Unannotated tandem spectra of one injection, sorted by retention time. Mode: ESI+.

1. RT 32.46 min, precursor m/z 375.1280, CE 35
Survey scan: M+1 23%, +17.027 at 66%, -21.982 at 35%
178.940:8 206.873:5 213.036:30 229.235:9 253.149:82 259.055:20 269.057:6 283.140:9 285.015:17 287.010:16 289.240:19 315.055:15 321.275:7 329.240:51 331.244:17 339.338:23 357.233:100 373.251:7

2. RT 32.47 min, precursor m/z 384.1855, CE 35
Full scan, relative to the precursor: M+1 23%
128.123:30 221.797:27 249.095:27 271.117:22 282.134:31 302.062:32 312.719:27 318.230:39 324.212:31 329.250:22 338.212:19 340.984:49 343.206:20 348.937:16 357.389:38 366.189:18 367.239:56 374.852:100

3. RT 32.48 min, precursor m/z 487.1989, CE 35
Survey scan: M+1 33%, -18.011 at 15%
251.207:9 265.030:2 283.152:6 339.138:4 381.256:51 399.064:100 400.160:3 469.100:3

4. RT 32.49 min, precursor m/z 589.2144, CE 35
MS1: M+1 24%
243.073:16 255.161:14 335.224:17 367.031:20 375.055:13 385.141:25 390.890:44 412.783:26 413.486:25 449.399:15 467.331:29 503.136:15 507.957:14 511.083:14 535.243:36 543.199:27 553.479:13 571.230:100

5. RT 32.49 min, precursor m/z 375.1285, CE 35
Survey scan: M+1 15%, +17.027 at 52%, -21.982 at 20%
170.895:9 179.083:13 186.028:10 195.162:10 213.013:70 253.215:26 273.096:18 276.837:9 285.078:20 287.314:12 289.240:14 297.362:17 329.117:28 331.254:100 336.018:29 339.197:16 343.162:17 356.882:96

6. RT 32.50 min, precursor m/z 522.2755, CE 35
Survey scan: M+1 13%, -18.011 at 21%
163.060:5 181.089:9 219.066:29 283.262:20 306.329:9 306.968:100 309.100:2 324.924:7 327.363:2 346.089:3 347.329:2 433.087:31 451.096:29 455.396:2 468.565:24 469.184:77 504.268:40 509.554:2

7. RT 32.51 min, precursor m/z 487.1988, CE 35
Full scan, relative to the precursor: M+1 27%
233.094:1 251.062:11 283.182:3 339.174:5 381.226:55 382.319:1 399.025:100 400.087:2 469.092:2

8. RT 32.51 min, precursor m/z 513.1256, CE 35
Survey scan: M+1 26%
174.856:9 261.031:10 265.147:8 295.348:18 314.174:8 315.348:7 331.164:19 337.175:8 344.903:8 350.960:11 361.310:9 394.832:10 406.687:21 415.333:8 426.979:12 477.007:65 495.057:100 504.389:11

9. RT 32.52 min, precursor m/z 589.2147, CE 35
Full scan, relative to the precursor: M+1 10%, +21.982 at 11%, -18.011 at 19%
242.956:8 263.241:13 287.167:12 327.074:22 350.153:9 355.217:7 381.428:10 401.018:10 405.178:9 413.234:9 426.820:12 457.153:28 467.342:8 514.715:17 526.810:11 545.237:9 556.783:14 571.195:100

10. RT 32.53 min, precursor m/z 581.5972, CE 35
207.053:22 248.772:40 352.753:15 361.160:19 373.373:18 377.293:15 401.068:20 404.939:40 449.141:58 450.387:22 451.376:18 483.405:22 490.933:22 493.395:24 535.004:15 537.304:32 563.162:100 572.067:24

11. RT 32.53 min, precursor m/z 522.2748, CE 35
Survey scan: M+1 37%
162.986:8 181.010:8 218.973:19 229.114:3 256.996:3 283.077:12 307.000:100 325.050:6 342.085:3 342.714:4 415.012:4 433.103:22 451.259:19 469.190:84 486.346:3 492.577:3 493.358:2 504.095:32

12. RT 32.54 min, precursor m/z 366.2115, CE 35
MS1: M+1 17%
159.056:28 167.216:21 168.863:36 176.137:19 226.020:18 241.223:19 264.229:43 277.080:28 300.103:100 303.997:23 319.042:26 321.993:65 323.125:32 323.878:22 338.229:84 339.076:35 348.285:72 359.958:45

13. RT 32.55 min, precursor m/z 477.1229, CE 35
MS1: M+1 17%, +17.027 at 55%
193.017:3 210.863:6 215.082:8 224.914:4 229.098:26 283.168:100 284.247:19 297.193:4 301.198:5 313.067:5 361.319:7 406.264:6 419.226:7 423.041:9 424.188:11 445.222:3 458.467:6 459.289:33

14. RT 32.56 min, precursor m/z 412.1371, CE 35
177.038:4 177.959:4 187.022:2 244.720:2 246.044:1 263.239:6 264.127:11 281.066:57 282.100:100 282.972:2 336.299:2 393.380:2 394.311:3

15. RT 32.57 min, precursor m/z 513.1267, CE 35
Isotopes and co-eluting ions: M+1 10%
215.061:6 229.262:7 246.993:8 313.317:9 315.229:8 317.060:9 333.275:23 337.311:16 338.147:12 351.272:41 383.314:18 391.124:14 445.033:11 448.017:7 451.737:6 476.820:19 483.368:11 495.182:100

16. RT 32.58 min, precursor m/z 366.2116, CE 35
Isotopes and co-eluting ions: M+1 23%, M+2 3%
169.126:8 204.130:24 233.938:14 236.135:25 241.854:7 264.028:18 300.063:9 303.912:49 311.825:17 320.161:20 323.246:18 330.283:18 337.248:10 338.336:21 339.295:19 348.190:100 348.920:13 350.683:12

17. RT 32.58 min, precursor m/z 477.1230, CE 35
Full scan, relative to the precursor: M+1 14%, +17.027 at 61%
214.965:3 229.189:2 283.239:100 284.245:6 297.225:20 307.191:3 329.287:5 333.231:5 341.162:3 400.968:3 405.087:6 419.087:10 423.147:18 433.314:7 441.070:5 458.343:6 459.287:12 463.990:4

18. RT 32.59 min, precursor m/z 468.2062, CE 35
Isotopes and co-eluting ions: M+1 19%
148.997:2 276.329:1 305.279:79 306.232:100 307.099:11 311.154:1 320.179:1 333.130:3 347.332:3 348.294:3 396.729:2 397.354:1 422.185:1 424.168:1 427.334:1 432.383:8 450.213:8 451.079:1

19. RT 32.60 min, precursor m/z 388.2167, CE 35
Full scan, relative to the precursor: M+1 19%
209.118:100 370.040:2 370.854:4

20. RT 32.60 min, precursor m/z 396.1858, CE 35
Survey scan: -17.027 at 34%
235.144:1 247.174:49 248.143:100 263.156:2 265.055:10 266.094:19 276.037:4 290.170:2 320.046:11 335.385:2 337.757:4 351.257:2 377.219:2 378.306:15 379.247:3 380.349:3 386.932:2 389.903:4

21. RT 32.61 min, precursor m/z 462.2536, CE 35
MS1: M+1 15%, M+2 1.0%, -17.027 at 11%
177.050:1 283.124:100 444.934:4

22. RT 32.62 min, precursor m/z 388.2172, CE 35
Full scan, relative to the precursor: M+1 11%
133.055:1 209.043:100 370.112:2 370.987:2

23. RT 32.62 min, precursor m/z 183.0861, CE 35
68.963:4 86.922:1 98.891:3 110.988:3 123.093:2 129.000:10 137.060:2 141.992:6 147.015:57 154.974:2 164.929:100

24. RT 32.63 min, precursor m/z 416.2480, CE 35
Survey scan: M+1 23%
133.043:2 147.048:1 209.000:100

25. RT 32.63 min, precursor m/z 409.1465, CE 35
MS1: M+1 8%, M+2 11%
177.015:1 183.046:3 223.113:2 229.206:3 235.061:9 247.007:14 279.109:2 280.061:7 283.263:1 323.036:3 346.817:1 363.407:9 364.177:31 365.178:45 373.197:7 390.404:9 391.261:100 399.465:1

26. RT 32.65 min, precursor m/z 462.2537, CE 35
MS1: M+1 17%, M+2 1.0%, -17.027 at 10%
177.090:1 283.149:100 444.833:4

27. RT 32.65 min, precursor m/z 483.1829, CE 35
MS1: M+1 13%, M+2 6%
249.261:5 303.106:10 304.831:6 311.139:9 321.162:100 333.207:20 334.160:47 335.223:54 352.346:12 353.247:45 362.281:5 437.073:8 438.281:6 439.248:57 447.313:7 464.769:49 465.400:33 473.852:11

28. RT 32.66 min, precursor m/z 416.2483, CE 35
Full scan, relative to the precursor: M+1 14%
132.975:2 177.066:1 209.082:100

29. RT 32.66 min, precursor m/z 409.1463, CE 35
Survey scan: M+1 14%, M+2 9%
186.852:3 235.164:15 247.160:19 253.069:3 277.151:4 279.077:8 280.113:16 318.910:3 321.232:3 323.140:5 363.217:9 364.109:23 365.093:67 373.185:3 387.002:4 391.181:100 392.293:6 400.271:4

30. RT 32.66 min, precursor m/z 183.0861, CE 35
68.963:3 86.953:1 98.950:3 111.000:3 122.995:1 129.008:12 137.039:2 141.833:8 147.023:63 155.092:2 164.972:100

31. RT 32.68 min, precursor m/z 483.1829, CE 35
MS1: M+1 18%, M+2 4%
307.291:10 311.187:10 316.974:5 319.292:15 321.168:100 333.034:24 334.114:34 335.090:57 351.245:9 353.152:60 379.369:6 395.315:8 429.520:6 438.681:25 439.391:68 447.115:13 464.691:60 465.340:44

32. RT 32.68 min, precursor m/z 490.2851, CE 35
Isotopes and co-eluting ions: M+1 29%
177.092:3 283.178:100 446.230:2

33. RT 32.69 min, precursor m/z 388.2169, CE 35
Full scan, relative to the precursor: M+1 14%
133.095:2 134.072:2 147.072:2 165.016:2 209.073:97 210.152:100 227.116:3 267.029:3 303.277:1 333.154:14 343.195:1 345.119:17 353.367:1 371.316:15

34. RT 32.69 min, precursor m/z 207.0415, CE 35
151.068:1 161.043:2 188.942:100

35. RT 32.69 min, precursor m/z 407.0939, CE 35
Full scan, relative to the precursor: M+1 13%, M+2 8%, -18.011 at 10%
245.164:1 321.186:2 363.061:100 389.217:1

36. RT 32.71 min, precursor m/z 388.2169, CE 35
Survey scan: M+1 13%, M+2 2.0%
132.983:1 140.977:1 205.217:1 209.073:83 210.007:100 226.967:2 333.150:16 343.213:1 345.155:7 371.129:6 371.892:2

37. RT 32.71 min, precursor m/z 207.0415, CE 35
151.024:1 160.927:2 188.913:100

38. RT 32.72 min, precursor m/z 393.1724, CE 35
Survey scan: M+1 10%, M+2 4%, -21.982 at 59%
213.009:1 231.106:100 232.165:4 349.135:1 375.120:1

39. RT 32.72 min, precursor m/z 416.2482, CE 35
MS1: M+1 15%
133.040:2 134.030:3 177.178:1 209.082:95 210.075:100 255.012:2 287.192:2 399.226:4

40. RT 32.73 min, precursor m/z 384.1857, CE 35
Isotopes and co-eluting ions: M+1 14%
121.042:17 159.005:3 213.020:20 223.240:3 224.056:12 229.124:9 231.005:52 283.979:3 315.098:6 320.137:15 326.960:3 332.934:69 340.248:5 345.821:3 350.231:9 350.841:100 368.426:21 369.167:5

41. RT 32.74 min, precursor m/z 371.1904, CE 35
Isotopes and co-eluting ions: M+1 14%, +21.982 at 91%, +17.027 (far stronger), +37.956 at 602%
132.991:8 164.982:16 203.050:74 209.062:48 230.982:8 236.990:23 252.899:18 259.241:16 280.691:8 297.239:13 301.280:9 303.224:8 324.954:27 335.203:33 339.734:23 344.333:31 347.921:20 352.994:100

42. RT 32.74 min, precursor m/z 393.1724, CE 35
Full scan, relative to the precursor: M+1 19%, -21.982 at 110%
231.041:100 232.049:4 273.197:1 349.184:1 375.335:1

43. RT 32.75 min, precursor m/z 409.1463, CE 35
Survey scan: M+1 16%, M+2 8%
176.111:3 242.224:4 245.020:13 247.041:23 248.140:17 261.835:12 262.988:11 278.974:8 280.169:100 281.149:30 283.066:2 318.020:9 322.174:9 364.967:6 366.188:36 374.256:8 391.200:10 392.292:33

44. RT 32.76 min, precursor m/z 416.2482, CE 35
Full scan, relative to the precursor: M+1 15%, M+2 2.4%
133.014:2 177.075:1 178.129:1 209.062:100 210.093:80 399.146:2

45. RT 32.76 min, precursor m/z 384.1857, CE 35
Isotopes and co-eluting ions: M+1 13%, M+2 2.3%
121.001:19 127.029:3 147.152:2 195.161:12 205.174:3 206.113:5 212.999:24 229.146:8 230.966:54 247.900:3 284.169:6 309.841:5 314.254:13 315.307:6 319.870:4 331.904:6 332.984:83 350.837:100

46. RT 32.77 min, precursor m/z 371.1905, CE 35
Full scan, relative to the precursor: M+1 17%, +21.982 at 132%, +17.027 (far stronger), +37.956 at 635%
133.140:12 178.066:7 191.134:15 203.003:100 209.089:22 231.086:9 289.038:15 301.228:45 307.039:8 309.181:28 313.045:26 323.068:8 332.740:7 335.145:26 343.174:20 344.092:18 353.190:82 356.240:11

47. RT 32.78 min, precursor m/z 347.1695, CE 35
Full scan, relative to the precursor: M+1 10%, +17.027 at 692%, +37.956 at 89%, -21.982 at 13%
127.037:12 137.094:8 139.040:42 157.106:15 167.106:28 185.018:72 187.052:11 191.016:11 201.094:16 247.145:13 287.038:55 288.977:6 292.971:7 296.304:49 301.198:26 311.191:49 329.039:100 338.181:42

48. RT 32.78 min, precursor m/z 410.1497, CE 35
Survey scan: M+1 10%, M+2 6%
130.916:6 200.009:6 205.256:6 244.116:6 247.150:9 248.150:43 263.200:18 280.229:100 281.071:17 283.349:6 361.060:6 364.203:7 365.417:33 366.047:70 373.348:5 382.901:7 391.365:16 392.355:69

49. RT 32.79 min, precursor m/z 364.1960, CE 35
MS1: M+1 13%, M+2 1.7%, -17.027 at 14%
203.043:31 217.250:10 220.956:20 235.172:8 241.083:14 249.293:15 252.981:9 271.101:7 295.247:12 305.045:36 308.940:6 320.892:7 323.143:6 329.686:13 332.947:7 337.070:37 347.043:100 348.358:17

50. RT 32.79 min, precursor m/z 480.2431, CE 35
300.900:1 306.991:1 318.252:1 319.165:5 331.030:2 332.111:100 333.156:20 350.158:29 351.249:4 421.169:2 425.971:2 426.848:1 434.167:3 436.907:3 444.302:1 462.175:17 463.176:1 471.293:3

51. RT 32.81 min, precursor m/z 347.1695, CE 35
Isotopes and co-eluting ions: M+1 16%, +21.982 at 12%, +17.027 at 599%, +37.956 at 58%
109.019:13 127.008:14 136.892:9 139.048:36 148.853:7 157.037:17 167.032:41 185.043:89 187.206:7 233.009:10 279.181:9 287.096:58 296.325:17 301.251:28 311.258:50 319.302:9 329.176:100 337.951:23

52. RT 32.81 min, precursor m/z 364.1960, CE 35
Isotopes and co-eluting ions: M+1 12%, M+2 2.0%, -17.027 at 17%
115.078:12 142.960:10 178.976:19 184.974:48 202.961:60 213.150:28 217.262:17 235.183:24 249.128:6 277.222:11 283.262:31 305.353:14 318.992:53 321.274:17 337.101:25 347.087:100

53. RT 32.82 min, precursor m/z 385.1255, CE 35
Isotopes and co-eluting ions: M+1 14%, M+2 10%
177.079:12 183.209:12 185.081:14 187.056:14 201.196:11 203.096:31 204.853:19 222.834:24 245.267:13 283.161:28 289.155:24 295.048:16 309.155:27 318.927:15 334.905:22 339.121:36 341.927:13 367.216:100

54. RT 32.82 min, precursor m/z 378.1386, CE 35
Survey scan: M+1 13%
205.207:76 216.135:53 245.077:38 259.952:43 267.997:78 276.194:73 287.223:30 294.097:22 305.320:33 311.985:30 318.077:61 332.126:27 349.168:28 360.387:100

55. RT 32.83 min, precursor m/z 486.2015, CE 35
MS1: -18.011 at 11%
250.154:7 251.218:8 338.100:8 356.134:1 380.202:52 381.243:36 398.077:100 399.077:66 468.212:3

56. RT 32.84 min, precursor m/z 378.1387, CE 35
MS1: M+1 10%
130.894:12 190.999:28 203.002:13 229.131:15 275.984:13 288.186:38 302.195:17 323.357:28 331.969:11 349.961:22 359.975:100 360.827:11 368.843:36

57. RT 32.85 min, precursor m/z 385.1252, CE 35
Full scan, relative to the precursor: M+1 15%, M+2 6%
146.954:20 186.896:5 201.063:10 205.046:6 222.995:15 265.286:6 277.139:7 281.209:10 283.101:7 289.197:16 318.701:5 328.733:5 336.899:17 339.210:6 341.143:18 357.245:24 367.067:100 385.125:10

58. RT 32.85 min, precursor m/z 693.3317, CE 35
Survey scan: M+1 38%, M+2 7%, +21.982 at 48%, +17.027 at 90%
247.250:10 309.208:12 313.192:13 357.062:8 364.865:9 399.770:21 445.055:16 457.508:17 506.285:13 508.994:10 513.222:28 531.088:13 548.973:19 561.372:11 649.647:17 657.324:15 660.109:38 675.233:100

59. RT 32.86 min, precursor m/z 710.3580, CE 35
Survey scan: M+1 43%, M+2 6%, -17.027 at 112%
211.070:41 320.179:27 363.919:27 385.959:34 431.375:87 445.142:32 473.161:78 499.940:43 504.423:41 507.679:29 530.346:34 619.358:36 634.084:39 647.991:30 674.348:74 691.276:27 692.329:100 701.482:50

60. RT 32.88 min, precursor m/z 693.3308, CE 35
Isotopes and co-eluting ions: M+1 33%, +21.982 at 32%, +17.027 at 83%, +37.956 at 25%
287.068:16 355.063:19 415.204:16 457.497:25 465.013:31 483.079:44 495.046:21 511.018:25 520.310:16 530.723:21 531.345:23 590.919:18 613.033:17 645.084:17 648.358:24 649.515:30 660.501:41 675.312:100

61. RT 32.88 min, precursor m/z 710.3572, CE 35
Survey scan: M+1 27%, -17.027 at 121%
227.268:34 239.096:43 300.049:69 346.181:62 363.855:28 378.225:27 394.441:45 422.263:81 424.132:40 470.890:45 503.979:28 534.692:32 548.318:34 603.555:28 615.766:38 618.955:73 679.087:38 692.244:100

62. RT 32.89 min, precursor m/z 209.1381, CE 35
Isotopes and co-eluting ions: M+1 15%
89.025:26 102.944:100 121.009:5 133.053:42 147.020:25 163.094:1 165.041:11 176.945:16 188.907:1 190.965:10

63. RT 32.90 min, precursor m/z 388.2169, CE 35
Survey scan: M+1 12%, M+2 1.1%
133.059:6 209.194:69 210.108:28 211.158:100 212.171:5 227.983:4 228.838:5 239.202:4 250.166:3 288.005:3 297.227:4 304.015:3 309.297:6 334.124:8 346.173:16 353.763:4 360.232:7 371.994:8

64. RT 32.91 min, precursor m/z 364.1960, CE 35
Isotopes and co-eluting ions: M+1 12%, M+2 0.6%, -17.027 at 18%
149.075:13 167.203:42 202.246:31 261.865:22 305.111:15 319.087:46 323.396:36 336.179:13 342.350:20 346.170:100

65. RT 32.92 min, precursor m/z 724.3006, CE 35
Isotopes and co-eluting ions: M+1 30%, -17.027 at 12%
362.177:17 363.759:22 400.101:66 423.362:18 437.856:21 453.300:45 475.977:20 539.378:38 547.140:29 553.719:24 560.911:29 562.240:100 578.391:62 592.290:21 648.568:50 678.031:36 680.273:73 714.847:48

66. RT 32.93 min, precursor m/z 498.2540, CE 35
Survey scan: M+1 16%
209.086:7 254.161:5 274.195:8 286.302:6 291.985:15 313.208:6 319.337:7 324.998:5 335.188:51 336.069:100 337.077:20 339.259:7 344.307:5 380.387:5 392.990:7 455.168:11 463.073:12 480.127:22

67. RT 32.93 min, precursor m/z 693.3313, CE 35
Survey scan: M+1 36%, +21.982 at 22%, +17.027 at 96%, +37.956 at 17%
207.933:35 219.222:26 235.064:28 308.259:24 344.889:35 376.250:51 389.146:99 412.390:37 463.291:41 466.167:100 469.893:57 501.954:23 505.159:50 562.089:47 574.957:24 577.181:35 634.396:54 676.474:22

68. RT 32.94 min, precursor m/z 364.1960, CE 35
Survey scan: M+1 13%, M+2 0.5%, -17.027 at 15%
120.928:28 167.078:67 184.060:29 185.001:67 202.116:22 217.962:15 252.045:32 292.008:22 293.272:69 306.133:17 318.060:30 321.176:100 336.320:22 350.323:80 355.226:21

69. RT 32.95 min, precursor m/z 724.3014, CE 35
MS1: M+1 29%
320.100:25 357.913:35 378.046:29 400.326:71 420.202:36 430.349:23 432.049:51 452.321:46 459.245:69 460.243:19 518.057:25 532.287:33 594.551:52 626.399:19 634.721:27 688.278:100 697.202:42 706.057:67

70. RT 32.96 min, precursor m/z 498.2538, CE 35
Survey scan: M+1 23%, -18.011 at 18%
167.170:13 257.969:10 293.228:15 295.182:44 299.196:9 312.899:13 322.295:21 335.277:100 336.239:76 337.189:55 349.999:17 377.225:13 390.069:11 454.271:12 462.437:14 466.021:26 480.115:68 481.001:35

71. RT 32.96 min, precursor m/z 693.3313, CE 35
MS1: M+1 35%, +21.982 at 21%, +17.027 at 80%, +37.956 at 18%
245.299:24 309.801:42 389.710:55 447.135:20 465.244:79 466.509:28 505.196:39 515.947:51 518.432:18 546.184:49 553.979:22 560.604:57 563.261:20 590.028:25 645.009:100 648.147:47 663.409:46 685.118:35

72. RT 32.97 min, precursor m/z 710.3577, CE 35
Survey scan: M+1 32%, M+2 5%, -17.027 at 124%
240.857:8 301.176:29 389.423:6 456.704:8 462.890:6 473.101:14 517.133:13 544.106:21 549.238:51 562.710:7 581.266:30 635.410:5 667.508:24 675.497:9 679.540:6 683.336:18 692.718:34 693.381:100

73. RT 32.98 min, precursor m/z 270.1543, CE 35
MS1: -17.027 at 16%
119.026:6 125.878:5 149.137:17 152.976:100 163.188:10 187.068:21 203.218:12 210.242:10 211.211:5 212.048:5 222.865:6 225.185:42 228.887:19 234.278:17 238.981:12 242.043:12 243.064:22 256.169:15

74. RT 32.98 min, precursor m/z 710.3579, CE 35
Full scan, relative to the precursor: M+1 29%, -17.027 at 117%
234.813:18 301.215:19 365.094:11 366.313:13 369.053:12 373.178:18 389.222:11 409.163:16 462.255:9 501.402:8 535.198:25 544.802:28 545.525:15 549.185:50 569.391:16 621.457:8 649.010:13 693.195:100

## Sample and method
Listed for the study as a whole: Petroselinum crispum, blank sample
MS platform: LTQ-FT (Thermo Fisher Scientific)
Sample: cultivar: Paramount; tissue: shoot; organism: Petroselinum crispum
Data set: LC-MS analysis of parsley
